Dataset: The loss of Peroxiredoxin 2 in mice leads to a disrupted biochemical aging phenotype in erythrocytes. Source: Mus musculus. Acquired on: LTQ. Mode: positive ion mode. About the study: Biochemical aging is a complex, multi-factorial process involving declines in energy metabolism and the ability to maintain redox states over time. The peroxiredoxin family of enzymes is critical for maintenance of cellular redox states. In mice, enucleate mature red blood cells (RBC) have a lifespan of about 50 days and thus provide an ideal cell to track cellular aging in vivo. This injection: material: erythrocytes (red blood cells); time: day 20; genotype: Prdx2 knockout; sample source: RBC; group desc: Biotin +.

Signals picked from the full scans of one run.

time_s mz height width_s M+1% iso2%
316 186.2 3.8e4 13 - -
316 674.3 3.1e4 3 - -
316 188.2 2.7e4 13 - -
316 437.8 2.6e4 4 - -
316 485.3 2.5e4 4 - -
316 459.3 2.3e4 8 - -
316 502.3 2.2e4 7 - -
316 134.2 2.2e4 8 - -
316 192.2 2.1e4 7 - -
316 248.1 1.9e4 13 - -
316 219.2 1.8e4 4 - -
316 158.3 1.7e4 17 - -
316 659.4 1.7e4 4 - -
316 440.2 6.9e4 12 - -
316 278.4 5.7e4 2 - -
316 464.1 4.8e4 6 - -
316 438.7 4.0e4 3 - -
316 675.3 4.0e4 2 - -
316 164.2 3.6e4 5 - -
316 187.1 2.7e4 16 - -
316 724.0 2.7e4 4 - -
316 220.2 2.2e4 6 - -
317 344.2 8.0e4 2 - -
317 129.1 5.1e4 46 - -
317 788.4 5.1e4 2 40 -
317 744.5 5.0e4 10 - -
317 830.5 4.6e4 5 - -
317 829.5 4.0e4 2 - -
317 269.3 3.8e4 12 - -
317 754.7 3.5e4 3 - -
317 482.0 3.4e4 4 - -
317 388.2 3.1e4 13 - -
317 662.5 2.5e4 7 - -
317 767.6 2.5e4 5 - -
317 602.1 2.1e4 2 - -
317 867.7 2.0e4 2 - -
317 477.3 7.4e4 3 - -
317 750.3 7.1e4 13 74 -
317 283.2 6.2e4 2 - -
317 328.3 4.9e4 4 - -
317 371.4 4.7e4 9 - -
317 160.4 4.1e4 6 - -
317 706.7 2.8e4 6 - -
317 707.6 2.4e4 2 - -
317 520.5 2.1e4 4 - -
317 545.2 2.0e4 4 - -
317 501.4 1.7e4 5 - -
317 556.2 1.4e4 6 - -
318 227.1 5.2e4 6 - -
318 352.3 5.1e4 2 - -
318 334.1 4.0e4 5 - -
318 572.2 3.8e4 4 - -
318 223.2 3.7e4 14 - -
318 451.1 3.2e4 8 - -
318 874.4 2.6e4 5 - -
318 864.7 2.6e4 3 - -
318 567.3 2.5e4 3 - -
318 593.4 2.4e4 3 - -
318 663.7 2.4e4 4 - -
318 668.7 1.8e4 5 - -
318 716.0 1.7e4 4 - -
318 132.3 1.4e4 3 - -
318 387.1 7.9e4 2 - -
318 578.6 7.6e4 2 - -
318 805.5 6.0e4 7 - -
318 802.4 5.7e4 2 - -
318 408.3 4.8e4 3 - -
318 294.3 4.5e4 2 - -
318 293.2 4.2e4 8 - -
318 547.3 4.0e4 10 - -
318 837.0 3.9e4 5 - -
318 608.1 3.4e4 6 - -
318 842.6 3.3e4 2 - -
318 481.4 3.1e4 4 - -
318 724.7 3.0e4 4 - -
318 430.1 3.0e4 5 - -
318 798.6 2.8e4 6 - -
318 845.8 2.7e4 5 - -
318 673.5 2.7e4 3 - -
318 705.2 2.6e4 4 - -
318 684.2 2.4e4 3 - -
318 689.3 2.3e4 4 - -
318 849.4 2.0e4 4 - -
318 474.3 1.6e4 3 - -
318 851.8 6.7e4 4 - -
318 826.2 6.2e4 3 - -
318 719.0 5.9e4 3 - -
318 850.0 5.1e4 4 - -
318 839.0 4.5e4 2 - -
318 807.8 4.5e4 3 - -
318 104.2 4.2e4 2 - -
318 820.8 3.3e4 3 - -
318 446.3 3.2e4 4 - -
318 704.4 3.2e4 14 - -
318 688.6 3.0e4 10 - -
318 846.5 3.0e4 4 - -
318 601.2 2.7e4 3 - -
318 483.3 2.6e4 6 - -
319 251.2 6.4e4 2 - -
319 858.3 6.1e4 6 - -
319 244.1 5.8e4 7 - -
319 315.3 4.8e4 18 - -
319 439.5 4.1e4 3 - -
319 460.1 3.2e4 4 - -
319 875.6 3.2e4 3 - -
319 574.7 2.7e4 4 - -
319 866.5 2.5e4 10 - -
319 596.4 2.5e4 8 - -
319 738.6 2.2e4 7 - -
319 534.4 2.2e4 6 - -
319 594.2 1.9e4 4 - -
319 623.3 1.9e4 2 - -
319 841.7 1.9e4 5 - -
319 715.6 1.7e4 3 - -
319 536.4 1.5e4 4 - -
319 256.4 6.4e4 2 - -
319 234.1 5.9e4 15 - -
319 630.5 4.6e4 2 - -
319 631.5 3.2e4 3 - -
319 658.1 2.7e4 5 - -
319 696.8 2.6e4 2 - -
319 222.3 2.5e4 12 - -
319 708.7 2.1e4 5 - -
319 194.2 1.7e4 8 - -
319 898.3 1.5e4 4 - -
319 538.3 1.4e4 3 - -
319 437.2 6.1e4 6 - -
319 727.9 6.0e4 2 - -
319 702.1 5.8e4 6 67 -
319 548.1 3.7e4 6 - -
319 765.6 3.3e4 9 - -
319 848.5 3.1e4 2 - -
319 350.2 2.9e4 7 - -
319 532.3 2.7e4 7 - -
319 537.0 2.3e4 3 - -
319 340.0 1.7e4 3 - -
320 727.3 7.1e4 3 - -
320 510.3 2.9e4 8 - -
320 725.4 2.4e4 2 - -
320 647.6 2.2e4 7 - -
320 707.2 2.0e4 9 - -
320 702.4 5.8e4 6 67 -
320 390.4 5.4e4 8 - -
320 286.1 5.4e4 6 - -
320 740.4 2.9e4 3 - -
320 176.2 1.7e4 12 - -
321 756.5 7.1e4 3 47 -
321 239.2 4.6e4 11 - -
321 506.2 3.5e4 3 - -
321 718.3 3.1e4 8 - -
321 779.5 3.0e4 9 74 -
321 226.2 1.5e4 4 - -
321 552.3 1.4e4 2 - -
321 453.4 5.8e4 3 - -
321 464.3 2.8e4 7 - -
321 867.5 2.7e4 7 - -
321 511.5 2.7e4 5 - -
321 859.5 2.5e4 8 - -
321 500.9 2.3e4 4 - -
321 665.6 2.0e4 4 - -
321 641.0 1.9e4 2 - -
321 537.5 1.9e4 2 - -
321 219.2 1.8e4 7 - -
321 609.1 1.7e4 3 - -
321 410.3 7.8e4 10 - -
321 403.2 7.3e4 2 - -
321 764.5 5.4e4 7 - -
321 298.2 4.8e4 6 - -
321 792.5 4.7e4 7 - -
321 646.2 3.8e4 2 - -
321 462.1 3.6e4 6 - -
321 739.4 2.2e4 4 - -
321 711.3 1.9e4 8 - -
322 785.5 7.3e4 3 - -
322 379.2 6.1e4 4 - -
322 449.5 5.1e4 10 - -
322 729.4 2.8e4 3 - -
322 716.3 2.7e4 9 - -
322 711.7 2.6e4 3 - -
322 670.5 2.5e4 3 - -
322 250.2 2.1e4 6 - -
322 901.2 2.1e4 4 - -
322 262.1 1.9e4 3 - -
322 271.2 8.0e4 3 - -
322 387.3 6.1e4 10 - -
322 476.1 5.0e4 2 - -
322 500.1 4.6e4 3 - -
322 349.2 4.1e4 7 - -
322 823.8 3.8e4 12 - -
322 887.6 3.3e4 4 - -
322 706.3 3.0e4 8 - -
322 787.7 2.9e4 6 - -
322 821.7 2.8e4 4 - -
322 501.3 2.7e4 4 - -
322 903.9 2.2e4 8 - -
322 709.5 1.2e4 2 - -
323 458.0 7.7e4 2 - -
323 309.2 6.5e4 2 - -
323 287.2 5.5e4 6 - -
323 808.6 4.2e4 5 - -
